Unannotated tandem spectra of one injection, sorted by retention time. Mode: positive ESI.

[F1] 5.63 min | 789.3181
mz,intensity
232.8953,80
236.1689,77
252.9811,73
253.0507,95
320.6806,80
345.2087,75
346.0450,75
375.1242,999
376.1250,389
377.1194,433
437.0905,77
437.2024,97
438.3277,123
667.8574,87

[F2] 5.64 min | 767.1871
mz,intensity
169.9739,385
243.0911,280
284.7982,215
307.1366,220
310.0035,235
359.9855,255
361.0006,350
375.1128,405
414.8924,225
415.0602,999
416.0631,375
417.0542,509
468.8341,225
713.1173,235

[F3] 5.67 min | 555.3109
mz,intensity
165.0872,220
177.0267,335
214.9720,260
215.9360,260
232.8985,260
233.0936,729
255.2180,240
288.9017,230
289.1541,999
290.0658,225
290.1493,455
292.1577,245
310.9156,225
471.3417,230

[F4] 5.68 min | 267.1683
mz,intensity
58.0644,82
75.0966,59
80.9966,76
98.9863,999
99.9275,70
100.9867,66
129.0735,90
143.0640,88
180.0872,65
184.0862,68
197.1257,104
208.9738,75
210.0801,76
224.1436,59

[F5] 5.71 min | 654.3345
mz,intensity
135.1170,331
177.0789,61
340.1834,59
408.1902,59
488.2229,77
489.2159,69
490.2176,60
618.3294,63
636.3295,999
637.3314,818
637.6492,69
638.2968,78
638.3389,171
639.3455,115

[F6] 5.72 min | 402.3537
mz,intensity
115.0583,179
120.1083,131
158.0944,186
174.9743,154
182.0959,179
190.0037,150
254.2777,131
261.1214,183
263.1645,160
266.8549,128
277.0691,157
283.2621,999
284.2635,378
338.9694,138

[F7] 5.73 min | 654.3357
mz,intensity
121.0613,43
135.1161,326
136.1199,83
149.1309,53
320.1750,49
487.2018,172
500.2132,128
608.3412,56
609.3403,68
615.6379,44
636.3328,999
637.3391,548
638.3398,183
639.3240,44

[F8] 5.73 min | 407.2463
mz,intensity
89.0398,462
135.0658,474
163.0248,550
246.8865,612
252.0009,724
254.2079,525
268.1479,999
276.8803,500
297.7087,674
323.2236,462
325.0332,599
341.2267,525
356.0579,462
364.2049,449

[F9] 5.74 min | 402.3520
mz,intensity
122.9939,118
139.0056,122
139.1042,118
176.9968,187
225.1039,128
232.8803,141
254.1528,194
273.0321,171
283.2595,999
289.1649,135
296.3161,128
320.2070,191
343.2039,135
365.1703,112

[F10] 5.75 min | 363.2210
mz,intensity
72.9221,303
109.0086,439
126.1461,310
184.1353,840
185.1382,378
199.2215,341
203.8866,363
206.1135,999
249.0901,303
294.2232,303
297.9081,371
336.1466,310
340.3503,409
361.1236,303

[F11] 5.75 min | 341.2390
mz,intensity
97.0986,145
109.1021,173
146.9949,169
176.0687,182
184.1353,999
185.1355,169
195.1438,140
198.1218,161
202.1394,400
203.1512,153
220.0148,161
231.1403,219
247.9479,182
322.2441,169

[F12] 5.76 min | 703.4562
mz,intensity
104.0722,107
141.0949,82
184.1329,78
189.0804,80
206.1143,87
240.1007,80
251.0824,80
363.2249,999
364.2276,353
392.8477,84
416.0858,82
436.1716,84
500.2794,80
546.3782,96

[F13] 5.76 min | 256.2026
mz,intensity
66.8894,299
121.0701,323
140.0660,407
143.0855,377
148.1143,329
150.9668,281
156.0835,891
171.1061,819
184.1115,299
185.1201,317
185.7942,359
213.9228,287
245.2880,299
256.2044,999

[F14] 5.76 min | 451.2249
mz,intensity
136.9413,150
163.0173,120
198.0909,120
217.0168,111
231.1736,135
253.9162,132
277.0826,153
324.6532,117
327.9285,126
366.1526,111
367.1625,135
390.1855,129
407.8528,144
451.2300,999

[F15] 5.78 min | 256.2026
mz,intensity
100.9566,337
105.0734,320
106.0755,280
139.8893,257
158.9790,280
161.0132,308
167.0878,268
170.1037,320
171.1044,999
172.1112,417
185.0134,337
185.1117,303
199.1145,280
256.2030,537

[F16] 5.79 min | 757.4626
mz,intensity
101.0046,94
260.1156,105
270.1619,97
323.8321,117
328.1805,101
377.1333,90
403.8387,88
407.1797,105
416.3615,132
510.7142,101
530.8896,92
543.2047,92
669.2009,90
757.4690,999

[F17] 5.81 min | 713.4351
mz,intensity
109.0771,59
169.0826,64
171.0631,63
232.0884,54
235.8146,52
243.1201,59
312.1172,67
326.3013,77
330.1379,64
358.2197,55
362.1645,58
406.1342,71
659.0253,55
713.4437,999

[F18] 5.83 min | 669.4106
mz,intensity
141.0573,87
171.0659,87
277.9250,87
282.2085,96
387.2663,77
388.1403,85
391.1917,102
406.1829,83
638.2436,81
641.0121,83
644.3171,81
645.8134,102
666.5482,81
669.4203,999

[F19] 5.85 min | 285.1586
mz,intensity
91.0565,80
95.0501,198
104.0618,84
117.0706,164
119.0877,190
120.1586,64
132.0908,101
141.0114,149
145.1019,79
147.1175,399
155.0263,66
173.0361,999
212.1417,141
241.1967,61

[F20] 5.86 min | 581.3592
mz,intensity
156.9479,86
171.0632,90
183.0991,95
184.1024,92
230.0310,92
244.1297,86
281.1659,90
331.1657,95
381.4167,86
398.1794,95
401.0361,101
446.2005,86
556.1025,110
581.3621,999

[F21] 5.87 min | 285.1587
mz,intensity
95.0486,304
97.0059,190
113.0580,162
131.0958,204
133.0974,180
141.0143,166
147.1157,501
161.1368,225
163.9687,162
173.0347,999
174.0459,159
185.1107,166
213.1371,194
229.0928,176

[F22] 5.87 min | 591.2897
mz,intensity
164.1625,161
184.0453,204
219.0559,201
224.0954,137
225.0797,146
253.1804,155
260.1507,134
307.1424,999
308.1458,366
309.1421,143
337.1172,125
427.8021,177
534.3847,131
576.3333,125

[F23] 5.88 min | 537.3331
mz,intensity
101.9670,757
127.0365,757
130.9705,772
219.9170,711
243.1196,772
243.9645,787
244.1231,711
250.1821,939
251.9626,757
262.2899,681
271.1178,681
275.1208,999
327.8020,681
329.9420,757

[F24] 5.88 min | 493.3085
mz,intensity
98.9171,78
118.9701,69
142.0632,86
143.0423,89
155.0558,72
243.1272,67
264.2404,72
283.2685,70
369.1514,83
381.1822,129
412.9849,69
419.2129,73
491.2027,73
493.3149,999

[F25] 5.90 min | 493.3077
mz,intensity
100.9767,157
127.0357,120
155.0645,162
171.0669,227
187.0005,113
215.0916,185
221.0432,136
234.2369,129
278.0074,108
282.9272,110
357.1478,195
375.4153,110
421.2126,127
493.3128,999

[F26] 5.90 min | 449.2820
mz,intensity
133.0631,106
142.0587,118
239.1638,152
251.0854,115
259.0382,106
301.1631,123
337.1631,101
387.1566,110
394.1938,101
401.1794,120
419.1319,106
423.1552,101
437.1819,196
449.2874,999

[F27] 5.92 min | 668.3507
mz,intensity
73.9009,78
135.1188,160
371.1615,90
460.3748,78
475.2000,73
488.1944,81
500.2374,119
518.4761,73
608.3436,74
636.3310,942
637.3361,999
637.4335,85
637.4788,89
638.3381,119

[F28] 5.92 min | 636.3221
mz,intensity
133.1046,699
135.0150,728
135.1176,999
175.9552,557
220.9398,642
237.0081,585
239.1086,671
287.1311,756
342.0326,699
371.1664,842
433.7225,742
476.6502,671
487.1982,842
610.3525,642

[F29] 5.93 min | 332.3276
mz,intensity
91.0512,213
147.0601,254
201.0489,203
213.8704,254
214.1179,203
240.1099,238
240.2648,421
241.2645,213
258.1583,238
272.2042,233
286.1968,238
286.2232,517
314.2088,999
314.2386,431

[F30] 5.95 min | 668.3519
mz,intensity
112.1119,178
135.1184,164
315.2965,206
339.1853,178
390.3225,171
434.2816,174
476.0196,156
488.2060,174
609.3373,167
619.3170,263
636.3290,999
637.3333,946
638.3371,291
638.7498,171

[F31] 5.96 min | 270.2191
mz,intensity
109.1019,230
133.1066,171
156.0842,216
157.0840,194
171.1049,756
172.1188,225
182.0930,243
184.1089,338
198.1093,180
216.9050,211
219.0855,175
231.1611,252
242.0874,198
270.2208,999

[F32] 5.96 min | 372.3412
mz,intensity
81.9630,18
92.1120,23
92.1292,18
100.1124,282
101.1167,54
142.1586,999
143.1612,88
156.1085,23
180.1190,23
187.9951,20
202.1816,156
203.1818,20
265.1505,25
370.3664,138

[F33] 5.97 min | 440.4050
mz,intensity
102.0909,225
123.1174,208
128.1088,59
143.9985,61
202.0856,60
283.2629,999
284.2650,270
300.2941,283
301.2856,98
335.1521,62
340.3208,940
341.3262,500
342.3340,68
440.4064,247

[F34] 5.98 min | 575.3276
mz,intensity
189.1430,98
207.9993,90
242.0812,110
273.3082,151
278.1732,98
281.2756,117
284.1570,100
295.1931,107
299.1112,93
299.1609,999
317.1730,98
357.8889,85
420.9836,103
540.4987,112

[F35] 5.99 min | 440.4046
mz,intensity
102.0942,292
117.8741,138
123.1203,134
133.0698,122
151.1475,122
209.1000,122
283.2628,999
284.2680,265
300.2919,140
317.3034,120
340.3199,852
341.3249,138
394.1261,138
440.4097,249

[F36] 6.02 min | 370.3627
mz,intensity
67.0521,116
100.0089,106
100.1136,409
106.1062,102
107.0905,102
142.1605,999
167.0054,108
168.0926,114
202.1733,118
202.1959,98
218.9234,98
238.9482,104
311.2031,92
315.8480,92

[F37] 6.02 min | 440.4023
mz,intensity
95.0869,329
102.0896,490
119.0873,251
183.9428,245
221.2354,323
261.0343,257
282.0739,239
283.2635,497
291.0256,281
340.3188,999
341.3245,257
359.1437,275
365.1471,233
368.3603,263

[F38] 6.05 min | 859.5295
mz,intensity
285.1881,142
318.2332,159
343.1411,173
345.1423,135
371.1517,129
399.9364,115
455.1959,142
530.3622,122
534.1643,139
537.3984,132
565.0319,125
689.8341,159
801.6684,149
859.5398,999

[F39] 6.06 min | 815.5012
mz,intensity
128.9466,131
220.9305,131
305.1862,145
331.1543,150
400.9517,114
452.8333,111
486.9331,114
519.2231,111
528.7954,120
638.9809,125
655.5134,128
692.5912,117
792.2563,128
815.5117,999

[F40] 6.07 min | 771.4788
mz,intensity
184.1318,80
186.0896,83
229.1139,92
244.1262,105
246.1923,115
282.9771,78
304.8560,87
371.1848,74
378.3050,78
389.2692,100
416.2190,94
623.9715,80
685.3792,118
771.4810,999

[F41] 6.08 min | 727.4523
mz,intensity
170.0854,117
215.0884,186
226.9559,127
271.1533,117
287.1272,115
369.2700,129
471.9808,112
577.9160,108
613.9246,129
619.0790,124
641.3270,225
687.4206,143
725.4385,136
727.4573,999

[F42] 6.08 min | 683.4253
mz,intensity
121.0348,179
199.0937,317
220.9335,156
265.1407,172
271.1505,168
331.1651,172
335.1198,225
364.0297,179
373.1360,187
376.1556,179
405.1811,183
447.4619,168
680.4664,240
683.4294,999

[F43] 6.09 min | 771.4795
mz,intensity
163.1491,50
260.1443,54
273.1041,48
296.9978,45
331.1796,53
336.1422,54
372.1594,49
402.9548,46
419.2169,54
425.2740,51
685.3939,61
687.4048,45
704.3898,55
771.4836,999

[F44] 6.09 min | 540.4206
mz,intensity
49.9928,94
70.0078,89
102.0917,188
123.1168,246
168.8882,89
222.9527,90
247.8973,98
283.2615,630
284.2682,190
290.0552,92
340.3212,999
341.3231,357
413.1710,90
540.4249,125

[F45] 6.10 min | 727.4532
mz,intensity
127.0326,45
135.0031,41
152.1623,39
180.1028,40
193.9996,44
214.1262,54
244.1255,39
294.2464,39
375.2182,48
550.5395,41
588.4082,45
590.6602,40
641.3454,63
727.4599,999

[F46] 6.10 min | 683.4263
mz,intensity
133.0698,56
220.9364,55
231.1216,51
259.1330,65
271.1538,55
296.9498,60
371.1579,62
435.2275,92
465.2332,63
579.7786,65
597.3409,100
606.4122,57
680.4587,65
683.4342,999

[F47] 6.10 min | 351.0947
mz,intensity
46.0273,313
123.0158,415
145.0201,390
178.0945,440
203.0701,398
216.9401,322
221.0962,322
221.9879,440
238.0401,999
256.0132,372
256.0616,339
267.2156,483
279.0733,559
297.0774,381

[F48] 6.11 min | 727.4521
mz,intensity
125.0595,26
199.0919,39
262.7091,28
271.1446,28
325.2014,30
343.3916,31
410.8279,34
450.1267,30
479.2576,28
642.3582,36
643.3555,30
724.3544,36
725.7425,28
727.4579,999

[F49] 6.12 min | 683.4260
mz,intensity
151.1329,33
155.0685,32
229.1078,40
233.1200,71
243.1241,52
293.2401,34
391.1883,32
403.2026,32
405.1646,103
419.2321,31
457.9003,32
557.3414,37
597.3184,52
683.4324,999

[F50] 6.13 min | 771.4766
mz,intensity
141.0592,767
171.0524,714
279.0601,999
292.9335,749
302.1392,803
341.3734,732
357.1361,803
383.1205,821
399.8485,821
405.0071,767
494.2600,749
573.4985,892
684.6368,803
735.0482,856

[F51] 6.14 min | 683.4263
mz,intensity
127.0349,52
171.0674,39
172.0639,48
186.0862,46
187.1119,43
199.0964,40
243.1139,48
406.1816,44
407.3016,36
420.2148,42
592.5823,35
597.3226,81
603.4605,36
683.4335,999

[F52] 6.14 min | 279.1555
mz,intensity
50.9785,27
93.0312,47
120.8685,28
120.9123,37
121.0288,179
122.0372,29
131.8832,30
132.8840,29
138.0684,34
148.8222,27
149.0232,999
150.0259,128
151.0546,32
167.9790,38

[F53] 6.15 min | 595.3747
mz,intensity
145.0945,48
153.9376,50
199.1045,49
200.0957,42
230.1031,44
232.0910,44
271.1457,50
287.1390,70
331.1801,42
388.3666,45
420.7140,43
509.2709,163
510.2962,43
595.3799,999

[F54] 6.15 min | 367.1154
mz,intensity
183.1231,173
202.0621,312
203.0694,320
238.0422,999
239.0443,372
240.0390,329
256.0503,517
258.0486,522
265.0524,193
267.0484,188
283.0633,219
284.0544,300
339.1295,165
348.2588,179

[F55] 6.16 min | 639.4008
mz,intensity
141.0547,26
171.0668,41
199.0918,41
200.1026,32
214.1178,33
230.1079,29
243.1209,32
271.1505,28
287.1494,41
347.1677,28
375.1939,32
553.2994,87
554.3075,31
639.4089,999

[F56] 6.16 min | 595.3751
mz,intensity
59.9726,50
111.0440,45
155.0701,61
171.0626,83
236.8824,56
243.1118,86
260.0644,54
317.2330,47
332.3693,46
469.2333,53
492.0861,54
509.2713,176
511.2645,66
595.3819,999

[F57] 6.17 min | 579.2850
mz,intensity
166.9413,188
210.0223,184
218.9296,241
231.0827,202
257.7298,206
279.0539,206
301.1420,999
302.1462,535
303.1456,434
417.9309,184
438.3897,272
459.1455,206
473.2363,193
507.4318,175

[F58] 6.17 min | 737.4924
mz,intensity
133.0655,74
176.0554,77
187.1149,84
297.0532,83
385.1731,102
433.9337,100
437.1903,74
441.9935,76
514.2380,91
517.0221,77
600.8142,107
710.1872,90
735.4379,79
737.4990,999

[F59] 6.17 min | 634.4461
mz,intensity
142.0617,749
165.0977,734
215.0917,702
240.1345,702
241.9545,671
258.1070,718
287.1445,749
291.9095,874
345.1204,734
360.1672,687
391.2160,780
453.7705,843
473.2580,999
480.1544,812

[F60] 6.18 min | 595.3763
mz,intensity
112.0501,28
155.0686,43
171.0612,41
184.1077,28
199.0920,28
200.1025,36
243.1236,109
244.1230,29
271.1458,28
331.1703,38
469.2339,27
509.2708,79
510.2716,34
595.3785,999

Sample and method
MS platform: maXis
Preparation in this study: Stock compounds (10 mM DMSO) pooled per row into methanol, diluted to 10 µM; Kinetex C18 column, 7 min water-acetonitrile gradient with 0.1% formic acid; Bruker maXis qTOF, positive ESI, data-dependent MS/MS.
Extract: methanol
Run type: standard
Dose: 10 µM
Project: NIH Pharmacologically Active Library
Repository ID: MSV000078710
